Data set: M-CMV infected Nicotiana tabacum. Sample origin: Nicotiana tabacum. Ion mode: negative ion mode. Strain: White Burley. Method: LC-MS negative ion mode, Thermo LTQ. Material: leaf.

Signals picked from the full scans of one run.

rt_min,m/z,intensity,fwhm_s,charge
5.57,839.9,2.5e3,2,-
5.57,697.8,2.5e3,2,-
5.57,549.6,2.2e3,13,-
5.57,855.0,1.8e3,2,-
5.58,397.2,5.6e3,6,-
5.58,683.7,3.7e3,4,-
5.58,155.2,3.4e3,8,-
5.58,753.7,2.5e3,6,-
5.58,432.6,2.1e3,5,-
5.58,707.8,2.0e3,5,-
5.58,851.6,1.9e3,4,-
5.58,430.4,7.9e2,3,-
5.58,920.1,5.8e3,2,-
5.58,842.6,5.3e3,5,-
5.58,557.1,4.7e3,2,-
5.58,881.1,3.4e3,3,-
5.58,372.5,3.3e3,7,-
5.58,730.9,3.2e3,3,-
5.58,783.7,2.7e3,8,-
5.58,289.2,2.1e3,1,-
5.58,201.2,1.9e3,20,-
5.58,629.4,1.8e3,7,-
5.58,598.6,1.7e3,3,-
5.58,828.6,1.6e3,4,-
5.59,510.6,5.6e3,2,-
5.59,795.2,4.8e3,4,-
5.59,509.5,4.2e3,3,-
5.59,601.2,4.1e3,2,-
5.59,602.4,3.8e3,2,-
5.59,770.7,2.7e3,8,-
5.59,386.5,2.1e3,4,-
5.59,503.2,1.6e3,5,-
5.59,439.6,1.5e3,8,-
5.60,780.6,5.1e3,6,-
5.60,689.5,4.4e3,3,-
5.60,538.6,4.3e3,10,-
5.60,755.7,3.1e3,4,-
5.60,902.8,2.7e3,4,-
5.60,132.1,1.4e3,3,-
5.60,118.2,1.4e3,5,-
5.60,881.5,5.6e3,3,-
5.60,816.2,5.3e3,3,-
5.60,731.7,4.6e3,8,-
5.60,698.7,4.1e3,2,-
5.60,697.5,3.5e3,2,-
5.60,356.4,3.4e3,4,-
5.60,675.9,2.7e3,4,-
5.60,850.3,2.5e3,4,-
5.60,479.6,2.5e3,17,-
5.60,361.5,2.3e3,5,-
5.60,704.9,2.0e3,5,-
5.60,81.0,1.4e3,4,-
5.61,594.9,4.3e3,13,-
5.61,420.5,4.0e3,11,1
5.61,767.7,3.2e3,9,-
5.61,754.7,3.1e3,18,-
5.61,708.4,3.0e3,6,-
5.61,610.4,2.7e3,3,-
5.61,588.7,2.6e3,6,-
5.61,449.6,2.5e3,8,-
5.61,695.6,2.5e3,4,-
5.61,371.6,2.2e3,3,-
5.61,160.2,1.8e3,3,-
5.62,352.4,5.3e3,3,-
5.62,477.5,3.8e3,16,-
5.62,757.6,2.8e3,3,-
5.62,693.5,2.8e3,5,-
5.62,591.9,2.7e3,9,-
5.62,223.2,2.7e3,8,-
5.62,539.6,2.4e3,12,-
5.62,672.7,2.4e3,12,-
5.62,385.4,2.3e3,10,-
5.62,324.5,1.3e3,3,-
5.63,685.2,3.8e3,3,-
5.63,726.6,3.7e3,2,-
5.63,657.9,3.6e3,3,-
5.63,775.7,3.0e3,14,-
5.63,673.8,2.9e3,12,-
5.63,597.2,2.5e3,4,-
5.63,880.8,2.3e3,5,-
5.63,778.6,2.0e3,4,-
5.63,508.8,1.9e3,4,-
5.63,434.6,1.5e3,4,-
5.63,837.4,1.4e3,4,-
5.63,627.4,4.9e3,4,1
5.63,464.7,4.2e3,5,-
5.63,389.0,4.0e3,5,-
5.63,489.6,3.7e3,3,-
5.63,680.8,3.0e3,6,-
5.63,614.6,2.8e3,4,-
5.63,865.2,2.5e3,4,-
5.63,685.8,2.2e3,7,-
5.63,626.4,2.1e3,4,-
5.63,929.6,2.1e3,9,1
5.63,515.5,1.9e3,13,-
5.63,904.6,1.7e3,6,-
5.63,897.4,1.7e3,3,-
5.63,630.8,1.6e3,8,-
5.63,116.1,1.4e3,7,-
5.63,671.8,1.3e3,5,-
5.64,689.1,4.5e3,2,-
5.64,616.7,3.7e3,11,-
5.64,423.5,3.6e3,6,-
5.64,729.8,3.6e3,3,-
5.64,643.7,3.5e3,4,-
5.64,687.8,2.9e3,8,-
5.64,408.8,2.5e3,4,-
5.64,463.8,2.5e3,6,-
5.64,457.5,1.7e3,6,-
5.64,466.2,1.7e3,5,-
5.64,394.8,1.5e3,4,-
5.65,793.7,5.3e3,2,-
5.65,644.0,4.3e3,7,-
5.65,609.6,3.5e3,6,-
5.65,694.6,2.9e3,8,-
5.65,228.7,2.5e3,6,-
5.65,779.6,2.4e3,4,-
5.65,715.9,2.2e3,2,-
5.65,742.5,2.2e3,6,-
5.65,265.4,1.9e3,3,-
5.66,341.4,5.2e3,3,1
5.66,270.4,5.1e3,2,-
5.66,651.8,5.0e3,19,-
5.66,795.5,3.4e3,5,-
5.66,478.6,2.5e3,11,-
5.66,480.5,1.7e3,11,-
5.66,98.1,1.6e3,4,-
5.66,823.6,1.5e3,6,-
5.66,679.4,3.9e3,6,-
5.66,209.2,1.9e3,5,-
5.67,138.0,5.4e3,58,-
5.67,291.4,4.3e3,2,-
5.67,537.5,3.8e3,33,-
5.67,174.1,2.5e3,5,-
5.67,300.5,2.2e3,2,-
5.67,425.5,1.8e3,3,-
5.67,540.6,1.7e3,5,-
5.67,611.0,1.7e3,2,-
5.67,615.5,1.6e3,3,-
5.67,898.7,1.6e3,3,-
5.67,727.8,1.5e3,5,-
5.68,780.2,4.8e3,3,-
5.68,358.3,3.3e3,8,-
5.68,471.4,3.2e3,3,-
5.68,384.9,2.5e3,3,-
5.68,733.6,2.4e3,20,-
5.68,695.1,1.5e3,3,-
5.68,738.7,1.4e3,4,-
5.68,130.1,1.4e3,6,-
5.68,787.8,1.3e3,3,-
5.68,777.7,1.1e3,2,-
5.68,811.9,9.1e2,3,-
5.68,677.5,4.8e3,3,-
5.68,817.7,4.8e3,9,-
5.68,907.3,4.5e3,3,-
5.68,836.1,3.8e3,3,-
5.68,678.5,3.7e3,4,-
5.68,889.2,3.0e3,8,-
5.68,903.7,2.3e3,12,-
5.68,707.0,2.3e3,6,-
5.68,726.8,1.9e3,5,-
5.68,753.9,1.8e3,2,-
5.69,686.9,2.8e3,11,-
5.69,682.1,2.7e3,4,-
5.69,891.2,1.7e3,14,-
5.69,580.7,1.3e3,3,-
5.70,640.6,4.0e3,13,-
5.70,716.8,3.9e3,5,-
5.70,408.2,3.9e3,5,-
5.70,828.2,3.6e3,7,-
5.70,356.3,3.2e3,4,-
5.70,307.5,2.9e3,6,-
5.70,842.9,2.8e3,6,-
5.70,577.6,2.6e3,9,-
5.70,827.0,2.5e3,5,-
5.70,311.5,5.7e3,10,-
5.70,653.7,5.3e3,2,-
5.70,676.8,4.9e3,14,-
5.70,507.6,4.5e3,6,1
5.70,692.0,3.6e3,3,-
5.70,892.2,3.4e3,2,-
5.70,610.0,3.0e3,3,-
5.70,547.4,2.2e3,4,-
5.70,493.5,1.8e3,10,-
5.71,608.5,4.6e3,4,-
5.71,854.4,4.5e3,7,1
5.71,689.1,3.6e3,6,-
5.71,462.7,2.6e3,3,-
5.71,590.8,2.6e3,5,-
5.71,877.7,2.4e3,6,-
5.71,280.4,2.3e3,5,-
5.71,465.7,2.0e3,5,-
5.71,627.9,1.8e3,3,-
5.71,198.2,1.6e3,10,-
5.71,503.7,1.6e3,8,-
5.72,669.6,5.4e3,9,-
5.72,595.7,4.7e3,4,-
5.72,819.0,4.3e3,4,-
5.72,693.8,2.8e3,2,-
5.72,429.2,2.2e3,3,-
5.72,132.2,1.9e3,8,-
5.72,434.7,1.8e3,6,-
5.72,567.6,1.4e3,2,-
5.73,773.7,5.9e3,20,-
5.73,655.4,4.9e3,6,-
5.73,396.5,4.7e3,3,-
5.73,678.9,2.8e3,4,-
5.73,314.5,2.6e3,6,-
5.73,264.3,2.4e3,5,-
5.73,139.1,2.4e3,8,-
5.73,487.7,2.2e3,9,-
5.73,386.5,2.1e3,4,-
5.73,548.6,2.0e3,11,-
5.73,943.0,2.0e3,6,-
5.73,747.7,1.8e3,11,-
5.73,697.1,5.6e3,3,-
5.73,732.7,3.3e3,4,-
5.73,431.4,2.8e3,6,-
5.73,623.9,2.6e3,10,-
5.73,370.8,2.0e3,5,-
5.73,777.8,1.5e3,3,-
5.73,957.2,1.2e3,4,-
5.74,720.7,5.1e3,8,-
5.74,782.7,4.4e3,13,-
5.74,683.0,4.4e3,7,-
5.74,698.1,4.3e3,2,-
5.74,690.6,4.2e3,4,-
5.74,563.7,4.2e3,11,-
5.74,489.7,3.1e3,3,-
5.74,394.8,2.9e3,2,-
5.74,680.8,2.9e3,2,-
5.74,511.6,2.5e3,4,-
5.74,816.6,1.9e3,4,-
5.74,522.6,1.8e3,9,-
5.74,598.6,1.7e3,3,-
5.74,713.2,1.6e3,3,-
5.74,191.1,1.5e3,10,-
5.74,94.0,1.5e3,4,-
5.74,739.8,1.2e3,9,-
5.75,711.5,6.1e3,4,-
5.75,696.8,4.7e3,4,-
5.75,743.8,3.0e3,5,-
5.75,715.6,2.6e3,7,-
5.75,114.1,2.4e3,4,-
5.75,600.4,2.4e3,2,-
5.75,312.5,1.9e3,4,-
5.75,435.5,1.2e3,7,-
5.75,116.0,1.0e3,4,-
5.76,607.8,4.9e3,12,-
5.76,233.3,4.5e3,4,-
5.76,609.4,3.1e3,4,-
5.76,679.9,2.3e3,3,-
5.76,98.1,1.8e3,8,-
5.76,695.5,1.5e3,3,-
5.76,796.7,1.3e3,3,-
5.76,265.3,1.3e3,6,-
5.76,352.6,5.8e3,4,-
5.76,579.8,3.8e3,3,-
5.76,606.1,3.8e3,11,-
5.76,707.6,3.1e3,7,-
5.76,308.6,2.8e3,3,-
5.76,605.1,2.8e3,6,-
5.76,85.0,2.6e3,9,-
5.76,599.5,2.5e3,4,-
5.76,602.9,1.8e3,3,-
5.76,753.5,1.7e3,4,-
5.77,927.9,2.5e3,2,-
5.77,624.8,2.1e3,7,-
5.77,942.0,1.8e3,4,-
5.77,249.3,1.5e3,7,-
5.78,675.8,4.8e3,9,-
5.78,878.9,4.7e3,3,-
5.78,525.5,4.1e3,3,-
5.78,854.5,3.8e3,6,-
5.78,545.6,3.2e3,2,-
5.78,968.2,2.9e3,2,-
5.78,963.8,2.3e3,3,-
5.78,893.3,2.2e3,8,-
5.78,488.7,1.5e3,5,-
5.78,466.0,1.2e3,3,-
5.79,452.5,5.0e3,2,1
5.79,937.0,3.8e3,3,-
5.79,779.7,2.8e3,18,-
5.79,814.3,2.4e3,4,1
5.79,118.1,2.2e3,6,-
5.79,627.3,2.1e3,3,-
5.79,965.7,5.0e3,2,-
5.79,878.0,4.8e3,3,-
5.79,182.3,3.1e3,3,-
5.79,904.8,2.4e3,5,1
5.80,709.1,3.9e3,3,-
5.80,415.3,3.6e3,2,-
5.80,544.4,3.3e3,2,-
5.80,351.3,3.2e3,2,-
5.80,964.9,2.5e3,2,-
5.80,387.2,2.3e3,8,-
5.80,940.1,2.3e3,2,-
5.80,603.2,2.1e3,9,-
5.80,955.2,1.6e3,5,-
5.80,891.0,1.4e3,6,-
5.80,826.3,4.2e3,7,1
5.80,778.6,4.0e3,2,-
5.80,549.5,2.5e3,9,-
5.80,679.7,2.5e3,3,-
5.80,748.7,2.2e3,6,-
5.80,597.1,2.2e3,1,-
5.80,942.8,1.9e3,9,-
5.80,379.4,1.8e3,7,-
5.81,604.2,2.9e3,6,-
5.81,424.6,2.5e3,9,-
5.81,695.6,2.3e3,8,-
5.81,853.7,2.2e3,11,-
5.81,798.7,1.5e3,4,-
5.81,902.8,1.0e3,4,-
5.81,919.8,1.0e3,2,-
5.82,301.0,4.9e3,2,-
5.82,701.7,4.4e3,2,-
5.82,710.6,3.6e3,10,-
5.82,686.9,3.4e3,4,1
5.82,602.2,3.1e3,2,-
5.82,730.7,2.8e3,3,-
5.82,684.1,2.4e3,4,-
5.82,215.3,2.3e3,3,-
5.83,690.9,4.5e3,5,1
5.83,801.0,4.2e3,2,1
5.83,408.0,3.5e3,1,-
5.83,930.6,2.6e3,2,-
5.83,700.6,2.5e3,2,-
5.83,228.3,2.3e3,14,-
5.83,698.8,2.3e3,7,-
5.83,892.3,1.7e3,14,-
5.83,713.8,1.6e3,6,-
5.83,880.0,1.4e3,6,-
5.83,539.6,1.1e3,3,-
5.83,783.8,2.8e3,6,-
5.83,699.6,2.7e3,5,-
5.83,696.5,2.5e3,3,-
5.83,928.7,2.4e3,2,-
5.83,931.2,2.1e3,5,-
5.83,381.1,1.5e3,2,-
5.83,291.4,1.1e3,6,-
5.83,457.5,8.9e2,5,-
5.84,640.8,3.7e3,4,-
5.84,198.3,1.6e3,4,-
5.84,485.9,1.1e3,5,-
5.84,466.7,1.0e3,3,-
5.85,418.6,5.7e3,19,-
5.85,419.5,5.2e3,9,-
5.85,643.5,3.7e3,2,-
5.85,433.0,2.8e3,2,-
5.85,803.1,2.3e3,4,-
5.85,600.2,2.0e3,3,-
5.85,903.9,2.0e3,5,-
5.85,434.7,1.3e3,2,-
5.85,631.5,1.3e3,4,-
5.86,682.7,5.6e3,8,-
5.86,428.9,5.4e3,3,1
5.86,398.0,4.5e3,4,-
5.86,590.6,4.0e3,3,-
5.86,678.8,3.7e3,3,-
5.86,688.8,3.4e3,2,-
5.86,624.2,2.5e3,4,-
5.86,816.4,2.5e3,4,-
5.86,692.7,2.2e3,6,-
5.86,611.6,2.2e3,5,-
5.86,385.9,1.9e3,3,-
5.86,493.6,1.9e3,6,-
5.86,550.7,1.5e3,5,-
5.86,200.2,1.5e3,19,-
5.86,496.5,1.4e3,6,-
5.86,337.5,1.2e3,5,-
5.86,947.6,1.1e3,3,-
5.86,375.3,5.3e3,3,1
5.86,715.2,3.8e3,3,1
5.86,374.5,3.2e3,6,-
5.86,385.3,3.2e3,6,-
5.86,702.5,2.8e3,3,-
5.86,656.4,2.7e3,4,-
5.86,694.8,2.6e3,6,-
5.86,326.7,2.5e3,7,-
5.86,704.9,2.4e3,6,1
5.86,801.6,2.3e3,3,-
5.86,697.8,1.9e3,4,-
5.86,126.1,1.6e3,6,-
5.86,170.1,1.1e3,6,-
5.87,809.6,4.5e3,21,-
5.87,683.6,4.2e3,6,-
5.87,703.1,3.8e3,5,1
5.87,670.7,3.5e3,7,1
5.87,778.8,3.5e3,12,-
5.87,431.4,3.4e3,4,-
5.87,372.1,3.2e3,6,-
5.87,916.7,2.3e3,4,-
5.87,312.6,1.8e3,10,-
5.87,612.3,1.6e3,3,-
5.87,896.2,1.5e3,4,-
5.87,307.4,1.4e3,9,-
5.87,207.1,1.1e3,4,-
5.88,392.8,4.8e3,5,-
5.88,674.0,4.0e3,6,-
